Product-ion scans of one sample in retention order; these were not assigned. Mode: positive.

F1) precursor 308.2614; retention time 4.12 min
97.063  22, 116.073  15, 134.065  17, 136.115  28, 161.099  17, 181.156  22, 196.135  15, 217.128  15, 232.204  15, 263.224  15, 273.731  15, 286.148  15, 289.191  19, 308.258  100

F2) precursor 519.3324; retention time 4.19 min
173.134  26, 184.072  56, 199.148  28, 221.151  41, 237.153  30, 473.325  27, 483.309  43, 485.331  26, 516.284  32, 516.316  34, 517.271  53, 517.310  39, 517.348  29, 519.338  100

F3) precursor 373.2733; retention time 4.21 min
86.096  57, 130.063  44, 135.078  44, 137.138  42, 161.132  50, 213.166  42, 279.231  86, 319.163  43, 353.239  45, 355.265  76, 371.161  50, 371.188  51, 371.255  100, 373.269  90

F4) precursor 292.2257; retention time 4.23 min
81.068  15, 138.038  12, 168.104  22, 182.096  15, 203.087  27, 253.138  14, 259.182  16, 262.165  14, 270.134  13, 271.160  17, 272.175  13, 274.225  17, 275.206  17, 292.229  100

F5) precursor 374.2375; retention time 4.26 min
87.022  7, 88.074  11, 93.071  15, 95.084  7, 99.079  8, 165.090  8, 184.119  8, 260.187  11, 279.232  9, 354.258  10, 356.237  9, 372.172  13, 372.205  13, 374.238  100

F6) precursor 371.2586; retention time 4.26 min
95.085  21, 109.099  16, 121.100  25, 185.134  17, 211.151  15, 325.117  16, 333.217  14, 353.250  27, 354.252  20, 355.255  16, 369.162  20, 369.193  15, 369.240  24, 371.261  100

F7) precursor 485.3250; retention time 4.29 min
135.117  58, 161.095  50, 185.133  47, 189.167  75, 191.144  42, 195.116  62, 199.145  65, 439.309  44, 467.310  43, 482.241  44, 482.280  47, 482.315  47, 483.307  100, 483.355  54

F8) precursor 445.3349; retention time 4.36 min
95.083  47, 136.060  100, 147.117  53, 150.057  84, 157.100  40, 159.114  67, 171.119  74, 181.091  37, 221.150  42, 271.182  55, 327.203  39, 425.339  38, 443.249  77, 445.332  40

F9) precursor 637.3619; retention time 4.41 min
299.146  22, 359.160  49, 387.193  89, 388.195  25, 464.218  19, 466.235  100, 467.236  42, 512.278  35, 513.278  48, 591.320  91, 592.326  41, 634.330  20, 635.343  67, 637.360  71

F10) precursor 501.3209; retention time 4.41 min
133.101  49, 145.101  83, 149.134  46, 171.118  44, 175.147  59, 207.141  47, 227.146  43, 421.318  43, 465.296  54, 483.310  53, 487.303  39, 498.279  41, 499.303  58, 501.322  100

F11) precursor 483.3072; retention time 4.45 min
107.047  66, 117.066  58, 157.101  72, 161.130  54, 162.137  52, 173.133  93, 187.150  64, 219.170  59, 229.167  60, 366.195  60, 465.308  54, 480.285  63, 480.382  68, 481.248  100

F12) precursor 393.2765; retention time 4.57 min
87.091  9, 121.103  12, 147.079  24, 151.074  10, 271.167  11, 357.261  27, 373.275  11, 375.266  57, 376.285  10, 377.269  9, 391.168  10, 391.210  22, 391.267  20, 393.279  100

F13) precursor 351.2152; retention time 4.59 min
163.112  14, 165.069  16, 177.140  15, 190.162  14, 195.115  16, 245.125  15, 308.193  15, 310.243  16, 331.237  17, 332.195  17, 333.208  20, 349.206  31, 349.247  20, 351.218  100

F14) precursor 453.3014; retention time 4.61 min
97.063  42, 144.102  77, 147.115  43, 189.094  46, 201.165  55, 229.163  50, 241.126  43, 269.159  43, 287.177  42, 408.225  46, 417.282  44, 435.282  43, 451.267  100, 451.322  54

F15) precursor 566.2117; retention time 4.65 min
409.204  17, 427.217  41, 428.219  8, 445.227  58, 446.235  17, 463.241  8, 525.184  20, 526.176  7, 543.195  100, 544.196  14, 545.194  9, 563.315  6, 563.368  7, 564.268  5

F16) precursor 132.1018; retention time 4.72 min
86.048  6, 86.096  67, 87.098  11, 132.100  100

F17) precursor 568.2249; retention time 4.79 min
393.211  44, 394.216  10, 411.222  55, 412.222  15, 429.234  42, 430.233  9, 447.239  30, 448.244  8, 509.190  14, 527.198  90, 528.204  21, 545.210  100, 546.220  18, 547.212  9

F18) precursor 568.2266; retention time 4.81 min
393.213  26, 411.222  46, 412.225  18, 429.232  25, 447.243  26, 465.256  8, 491.183  7, 509.189  10, 527.200  88, 528.203  16, 529.200  8, 545.208  100, 546.210  19, 547.208  7

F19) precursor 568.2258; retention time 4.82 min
393.210  32, 394.214  9, 411.223  45, 412.226  9, 429.230  28, 447.244  22, 491.174  7, 509.187  7, 527.201  71, 528.200  20, 529.213  5, 545.209  100, 546.214  21, 547.212  7

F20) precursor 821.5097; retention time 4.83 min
135.117  6, 187.155  5, 261.219  14, 279.234  92, 280.239  16, 281.237  5, 297.244  42, 298.248  9, 315.256  6, 333.266  100, 334.270  20, 355.263  6, 373.276  7, 821.505  4

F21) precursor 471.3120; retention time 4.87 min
119.084  32, 161.131  32, 173.129  27, 187.146  29, 189.163  26, 207.175  28, 269.183  27, 291.157  27, 453.298  39, 455.307  27, 468.307  26, 469.271  26, 469.311  35, 471.307  100

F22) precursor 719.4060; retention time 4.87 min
133.103  7, 167.136  5, 185.155  7, 231.155  5, 251.134  6, 255.150  6, 355.266  70, 356.268  11, 373.274  100, 374.280  32, 375.287  6, 391.286  15, 685.327  6, 717.415  5

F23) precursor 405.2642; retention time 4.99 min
97.063  21, 111.077  19, 211.151  20, 225.162  17, 261.188  17, 351.247  20, 353.250  46, 369.249  20, 371.260  29, 387.251  74, 389.267  28, 403.262  17, 403.355  48, 405.265  100

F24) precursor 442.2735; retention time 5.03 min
130.043  4, 142.027  100, 145.031  11, 146.033  4, 177.055  32, 177.164  4, 178.055  6, 191.174  5, 251.181  5, 269.193  6, 274.147  5, 277.218  4, 440.276  5, 442.272  23

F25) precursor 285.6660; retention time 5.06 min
196.096  15, 197.112  15, 206.116  35, 215.121  88, 224.127  100, 233.132  70, 242.137  49, 245.144  27, 251.142  36, 254.147  20, 260.148  38, 263.151  22, 272.158  51, 274.156  32

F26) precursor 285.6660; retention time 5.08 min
200.115  22, 206.118  23, 215.119  72, 224.127  100, 233.132  25, 242.137  88, 245.140  25, 251.142  44, 254.145  15, 260.147  51, 263.153  61, 272.156  31, 274.159  38, 283.164  32

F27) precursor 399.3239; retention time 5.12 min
83.084  14, 93.068  12, 147.081  10, 189.133  11, 291.193  11, 363.299  32, 364.299  18, 379.297  13, 381.314  100, 382.294  11, 382.324  15, 397.270  21, 397.310  20, 399.319  51

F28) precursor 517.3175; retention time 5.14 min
159.120  46, 199.147  40, 471.320  37, 481.308  45, 493.300  58, 499.315  81, 501.326  40, 503.318  39, 514.269  45, 514.316  50, 514.353  76, 515.308  51, 515.359  100, 517.321  91

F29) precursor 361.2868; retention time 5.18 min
123.115  10, 145.102  6, 151.073  7, 159.080  7, 173.132  6, 175.073  7, 175.113  10, 199.151  6, 341.239  7, 344.259  7, 345.260  8, 348.295  6, 359.238  6, 361.286  100

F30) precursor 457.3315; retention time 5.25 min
147.117  28, 159.118  27, 161.131  27, 173.131  27, 177.165  27, 199.147  32, 201.167  28, 205.124  24, 205.160  100, 215.179  26, 221.190  41, 439.323  91, 455.364  34, 457.328  71

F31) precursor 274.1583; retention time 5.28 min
165.110  16, 181.121  36, 206.117  39, 209.114  16, 215.123  20, 224.124  100, 235.124  22, 256.162  21, 259.173  47, 264.132  19, 265.141  18, 269.159  20, 272.253  18, 274.159  18

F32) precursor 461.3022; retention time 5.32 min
130.086  17, 133.064  5, 208.100  5, 210.147  6, 255.165  5, 274.145  22, 337.179  72, 338.174  5, 377.251  5, 393.242  30, 394.243  5, 405.237  12, 459.304  5, 461.303  100

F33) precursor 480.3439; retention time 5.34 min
110.069  6, 156.077  9, 187.148  3, 219.117  3, 279.231  3, 287.198  6, 434.331  13, 435.330  5, 436.356  3, 459.331  4, 477.319  4, 478.297  3, 478.348  13, 480.343  100

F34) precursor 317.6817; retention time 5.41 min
121.099  24, 189.166  17, 200.116  23, 234.151  25, 256.143  51, 265.145  28, 277.116  18, 299.240  32, 304.170  27, 306.174  100, 306.677  26, 307.169  21, 315.174  19, 315.681  35

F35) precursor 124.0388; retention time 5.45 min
105.016  4, 113.960  3, 122.021  6, 124.039  100

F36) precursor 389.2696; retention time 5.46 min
95.082  28, 123.085  26, 145.098  24, 159.116  36, 162.134  27, 235.176  27, 335.235  46, 353.251  100, 355.266  27, 369.248  58, 371.256  64, 373.278  25, 387.246  24, 389.275  52

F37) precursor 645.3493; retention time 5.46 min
181.051  3, 225.111  5, 233.065  3, 241.105  10, 408.698  3, 427.232  6, 437.348  4, 443.229  10, 444.241  6, 589.296  3, 642.358  3, 643.347  9, 643.384  6, 645.346  100

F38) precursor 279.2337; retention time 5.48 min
81.068  15, 107.084  14, 109.100  18, 110.059  17, 119.073  16, 121.103  14, 159.119  23, 207.110  15, 210.136  16, 240.112  16, 246.025  16, 256.720  15, 277.221  24, 279.234  100

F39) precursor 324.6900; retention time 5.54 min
95.085  31, 123.116  26, 189.127  27, 263.150  47, 264.159  25, 291.156  46, 294.163  26, 301.671  83, 311.176  27, 313.186  100, 313.685  49, 314.172  54, 314.676  31, 323.178  40

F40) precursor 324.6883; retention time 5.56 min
162.070  35, 233.097  32, 258.141  40, 301.682  40, 303.153  31, 311.173  34, 311.673  43, 312.173  45, 313.179  100, 313.679  65, 314.168  44, 314.191  43, 314.670  55, 323.173  31

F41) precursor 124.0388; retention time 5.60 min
83.052  2, 99.942  3, 113.959  4, 124.038  100

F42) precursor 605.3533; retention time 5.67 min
107.084  34, 121.103  32, 125.096  43, 167.109  53, 185.119  82, 203.129  39, 219.124  41, 301.152  36, 385.221  100, 387.242  58, 388.247  35, 403.232  93, 404.228  37, 587.344  65

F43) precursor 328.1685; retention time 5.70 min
112.120  13, 121.099  20, 127.130  14, 150.088  14, 231.170  14, 266.148  14, 293.220  20, 299.143  18, 305.151  48, 306.763  14, 316.110  15, 316.659  100, 317.161  39, 318.656  17

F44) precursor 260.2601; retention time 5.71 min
97.099  5, 161.132  4, 166.977  4, 199.176  5, 212.237  10, 215.185  4, 224.240  4, 227.155  5, 235.955  4, 242.250  50, 243.251  4, 243.281  4, 252.145  4, 260.260  100

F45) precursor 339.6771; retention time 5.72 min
81.068  6, 121.100  4, 181.102  4, 233.140  6, 305.151  36, 305.246  3, 306.169  6, 314.161  3, 316.158  4, 316.661  100, 317.164  38, 317.662  10, 328.168  28, 328.672  20

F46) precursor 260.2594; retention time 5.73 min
77.030  7, 131.010  11, 185.064  8, 212.234  25, 213.240  7, 224.204  6, 224.232  10, 225.239  6, 226.169  6, 235.995  6, 242.251  53, 243.191  8, 243.257  19, 260.261  100

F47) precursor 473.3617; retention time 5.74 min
95.084  34, 119.086  32, 159.117  39, 161.132  32, 173.132  34, 187.149  24, 189.162  31, 219.175  27, 233.155  23, 409.317  30, 437.337  40, 455.350  32, 471.312  34, 473.359  100

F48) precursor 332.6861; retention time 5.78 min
130.081  24, 151.113  25, 251.135  23, 277.218  55, 278.226  24, 295.225  75, 296.231  26, 298.162  25, 299.174  26, 309.674  93, 310.174  100, 311.152  23, 311.178  29, 321.172  81

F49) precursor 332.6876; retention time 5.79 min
75.004  31, 147.116  42, 199.148  33, 240.147  37, 257.156  33, 262.145  100, 271.144  62, 277.219  72, 280.156  65, 295.230  59, 298.162  36, 309.667  78, 310.694  30, 321.174  70

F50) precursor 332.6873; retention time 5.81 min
109.101  21, 121.103  16, 226.140  20, 248.138  17, 252.131  16, 262.139  20, 271.148  100, 277.223  37, 280.152  40, 295.229  36, 309.673  51, 310.172  26, 321.176  76, 321.680  57

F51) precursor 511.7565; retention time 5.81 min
261.031  11, 279.044  9, 335.029  14, 425.095  13, 447.245  9, 465.253  14, 471.343  10, 491.248  14, 493.255  10, 500.246  100, 500.750  29, 501.248  17, 508.337  10, 509.344  20

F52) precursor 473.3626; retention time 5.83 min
95.083  36, 121.102  37, 135.114  46, 149.132  45, 171.112  35, 173.135  32, 189.163  45, 233.192  33, 453.333  52, 455.326  48, 455.354  53, 471.310  41, 471.356  43, 473.360  100

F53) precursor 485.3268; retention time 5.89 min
145.103  44, 171.118  39, 173.133  48, 185.129  34, 187.151  47, 193.128  36, 199.148  36, 201.163  57, 233.157  34, 421.310  41, 453.332  33, 467.318  64, 482.337  34, 485.331  100

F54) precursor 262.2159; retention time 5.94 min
81.068  33, 83.084  86, 84.077  33, 97.099  82, 109.100  33, 111.116  35, 133.103  28, 146.160  26, 156.065  44, 173.098  56, 199.143  32, 213.218  34, 223.049  29, 244.167  100

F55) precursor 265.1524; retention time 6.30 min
83.085  26, 105.070  50, 121.098  23, 185.065  23, 206.061  34, 215.119  39, 225.229  28, 231.213  25, 232.155  24, 235.117  49, 243.028  25, 244.122  100, 245.115  36, 254.144  43

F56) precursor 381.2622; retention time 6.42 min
86.057  4, 193.125  4, 193.194  5, 201.160  4, 280.135  5, 286.151  4, 320.841  4, 333.778  4, 358.243  3, 363.307  7, 379.250  11, 379.304  10, 379.350  5, 381.264  100

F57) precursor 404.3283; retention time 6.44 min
277.218  3, 329.296  3, 331.313  30, 332.314  11, 337.202  2, 358.320  14, 359.189  3, 359.333  3, 360.341  10, 385.259  3, 389.274  3, 402.255  4, 402.318  3, 404.331  100

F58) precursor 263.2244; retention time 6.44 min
83.084  13, 85.101  23, 139.052  13, 143.088  12, 151.149  21, 155.121  12, 173.096  22, 181.161  18, 190.112  24, 215.179  12, 244.169  37, 254.998  16, 261.135  20, 261.194  100

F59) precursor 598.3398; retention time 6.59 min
162.056  59, 190.051  32, 208.062  100, 209.066  14, 247.167  5, 288.291  7, 299.258  15, 355.266  42, 356.265  12, 357.273  5, 562.319  6, 575.329  7, 580.330  6, 596.393  7

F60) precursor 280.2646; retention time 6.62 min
80.057  5, 83.090  5, 135.083  5, 143.096  6, 147.119  5, 149.097  5, 151.150  5, 158.964  5, 197.083  6, 204.073  4, 247.150  6, 250.252  7, 253.051  8, 280.266  100

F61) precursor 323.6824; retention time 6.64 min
95.084  29, 159.117  20, 248.145  24, 253.140  29, 254.146  20, 262.141  38, 271.144  25, 301.170  23, 305.260  18, 309.667  18, 310.173  19, 312.175  100, 312.672  50, 313.179  40

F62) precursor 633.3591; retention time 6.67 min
85.027  4, 130.084  6, 144.104  4, 161.135  6, 199.150  4, 282.278  7, 300.286  4, 318.236  4, 318.257  5, 318.302  94, 319.306  10, 630.370  7, 630.445  7, 633.357  100

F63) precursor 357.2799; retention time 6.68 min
81.068  7, 84.080  7, 109.101  9, 121.098  12, 135.107  14, 163.150  13, 203.180  14, 215.184  11, 275.212  8, 280.262  12, 295.231  13, 321.259  16, 338.271  7, 357.279  100

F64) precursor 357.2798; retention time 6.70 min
93.066  14, 95.086  11, 119.083  10, 135.116  8, 147.117  11, 149.135  10, 155.107  9, 161.133  10, 162.141  10, 167.105  10, 247.172  10, 275.200  11, 295.235  13, 357.282  100

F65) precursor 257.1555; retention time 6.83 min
81.070  13, 107.084  15, 170.080  13, 177.086  17, 179.082  14, 198.115  13, 215.120  14, 216.130  18, 224.124  16, 225.135  94, 233.130  38, 234.140  100, 235.128  12, 246.148  34

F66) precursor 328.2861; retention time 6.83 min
95.086  7, 149.096  5, 234.141  5, 239.100  4, 262.253  7, 274.257  6, 275.059  5, 280.265  10, 281.262  5, 282.229  5, 298.279  8, 310.269  5, 326.308  6, 328.287  100

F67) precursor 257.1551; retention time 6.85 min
81.068  15, 153.075  12, 177.086  19, 199.064  18, 206.111  11, 216.130  14, 224.125  20, 225.135  68, 228.135  11, 233.129  97, 234.140  100, 237.145  19, 243.141  19, 246.148  63

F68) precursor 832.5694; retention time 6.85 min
268.263  3, 299.259  100, 300.264  21, 437.194  17, 438.198  7, 440.279  83, 441.282  21

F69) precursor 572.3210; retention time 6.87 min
140.071  20, 158.082  36, 176.093  17, 220.037  16, 294.073  11, 299.260  87, 300.259  15, 500.277  13, 518.289  34, 519.299  13, 536.296  10, 569.277  21, 570.284  13, 572.321  100

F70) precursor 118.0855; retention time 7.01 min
75.177  6, 118.086  100

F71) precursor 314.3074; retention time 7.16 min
95.085  2, 187.114  7, 252.270  4, 266.284  12, 278.287  8, 296.297  63, 297.299  12, 314.308  100

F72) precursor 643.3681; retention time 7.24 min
135.114  2, 225.109  6, 239.128  3, 314.280  2, 427.226  3, 441.257  4, 473.198  2, 503.119  2, 577.353  2, 627.498  2, 640.359  4, 640.446  2, 641.405  11, 643.367  100

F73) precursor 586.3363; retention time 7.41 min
122.060  8, 140.072  12, 158.082  16, 176.091  9, 294.075  9, 313.276  77, 314.279  11, 514.293  8, 532.304  42, 533.302  8, 550.307  10, 568.329  8, 584.324  7, 586.335  100

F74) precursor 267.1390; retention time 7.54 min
86.095  13, 118.922  44, 131.001  20, 136.931  100, 154.945  67, 172.955  26, 184.078  49, 192.962  16, 210.970  93, 215.130  13, 228.980  40, 247.132  17, 254.991  15, 265.259  13

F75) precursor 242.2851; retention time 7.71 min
95.084  3, 111.114  3, 116.000  4, 121.096  3, 140.043  4, 147.125  4, 177.159  4, 179.007  4, 183.001  3, 185.109  4, 190.150  6, 218.149  12, 220.129  4, 242.287  100

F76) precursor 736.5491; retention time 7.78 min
266.285  20, 267.291  4, 284.296  5, 420.287  4, 438.299  100, 439.302  24, 440.309  4

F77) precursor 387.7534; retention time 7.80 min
118.922  18, 136.932  61, 153.039  20, 154.944  32, 172.958  20, 192.955  33, 266.289  48, 327.181  21, 337.207  100, 340.209  19, 355.218  98, 355.750  19, 369.318  21, 387.756  58

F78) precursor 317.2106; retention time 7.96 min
109.102  3, 125.135  3, 127.108  4, 131.974  4, 135.122  4, 151.158  4, 192.103  3, 216.124  3, 254.124  3, 256.160  4, 295.683  4, 299.258  4, 314.192  3, 317.210  100

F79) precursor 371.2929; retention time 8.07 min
88.038  16, 98.060  16, 133.060  80, 134.050  14, 256.264  20, 282.288  18, 300.293  34, 324.326  48, 354.262  58, 355.268  33, 369.161  16, 369.312  14, 369.351  15, 371.291  100

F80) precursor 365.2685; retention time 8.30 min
99.093  4, 123.027  2, 123.046  2, 149.108  9, 150.112  2, 163.073  3, 308.294  3, 338.216  2, 345.328  19, 346.330  4, 347.348  3, 363.255  16, 363.339  25, 365.267  100

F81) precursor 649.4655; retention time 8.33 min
155.010  6, 211.040  2, 234.981  2, 309.017  3, 335.218  3, 337.237  5, 338.245  2, 364.285  2, 471.351  2, 495.304  2, 631.303  2, 646.346  2, 647.437  2, 649.466  100

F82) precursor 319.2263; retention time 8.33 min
75.882  5, 128.023  5, 239.132  5, 262.117  6, 275.181  9, 284.193  6, 285.685  10, 286.697  8, 300.298  7, 306.193  10, 306.690  7, 307.204  5, 313.881  5, 319.223  100

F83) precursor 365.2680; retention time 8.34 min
99.091  4, 123.040  3, 137.062  2, 149.058  3, 149.109  9, 150.111  2, 163.074  3, 163.149  2, 345.327  9, 346.328  2, 363.215  3, 363.252  22, 363.340  21, 365.268  100

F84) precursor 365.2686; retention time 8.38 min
345.332  5, 363.251  100, 363.339  11, 365.268  59

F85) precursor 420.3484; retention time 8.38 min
149.131  6, 203.181  8, 252.272  7, 270.280  6, 282.279  18, 283.285  9, 300.290  11, 301.294  6, 337.260  5, 355.262  6, 357.232  5, 377.162  6, 418.262  10, 420.352  100

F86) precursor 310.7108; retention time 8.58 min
97.990  9, 222.152  9, 231.162  25, 240.166  31, 249.174  16, 264.271  14, 265.277  8, 287.694  9, 292.265  100, 296.700  12, 299.202  98, 299.704  43, 308.207  16, 308.712  9

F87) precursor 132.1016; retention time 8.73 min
86.094  100, 112.013  3, 132.102  99

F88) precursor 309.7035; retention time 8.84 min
173.132  5, 175.151  5, 191.076  4, 230.152  11, 239.158  29, 248.163  31, 257.170  16, 286.686  17, 287.188  8, 295.692  13, 298.194  100, 298.698  48, 299.198  7, 307.202  25

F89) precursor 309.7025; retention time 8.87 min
97.990  12, 230.156  10, 239.156  43, 248.164  34, 257.168  19, 266.170  13, 286.683  15, 295.691  10, 298.195  100, 298.694  32, 299.201  27, 299.699  9, 307.200  21, 307.702  14

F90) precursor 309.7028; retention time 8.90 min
97.990  8, 119.087  8, 171.120  7, 199.177  7, 230.152  7, 239.158  36, 248.165  18, 286.686  16, 287.193  9, 295.692  15, 298.195  100, 298.698  60, 299.190  12, 307.196  17

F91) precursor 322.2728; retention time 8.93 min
97.987  5, 105.067  5, 119.078  5, 148.124  5, 149.135  5, 173.133  5, 184.076  6, 191.129  5, 259.164  5, 269.138  5, 292.198  6, 303.182  7, 308.666  6, 322.272  100

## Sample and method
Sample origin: Mus musculus
Instrument: maXis
Study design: Mouse liver samples from models of steatohepatitis progressing to hepatocellular carcinoma (MUP-uPA diet model and STAM model) with different immune-deficient genotypes. Metabolomics compares genotypes against wild type.
Preparation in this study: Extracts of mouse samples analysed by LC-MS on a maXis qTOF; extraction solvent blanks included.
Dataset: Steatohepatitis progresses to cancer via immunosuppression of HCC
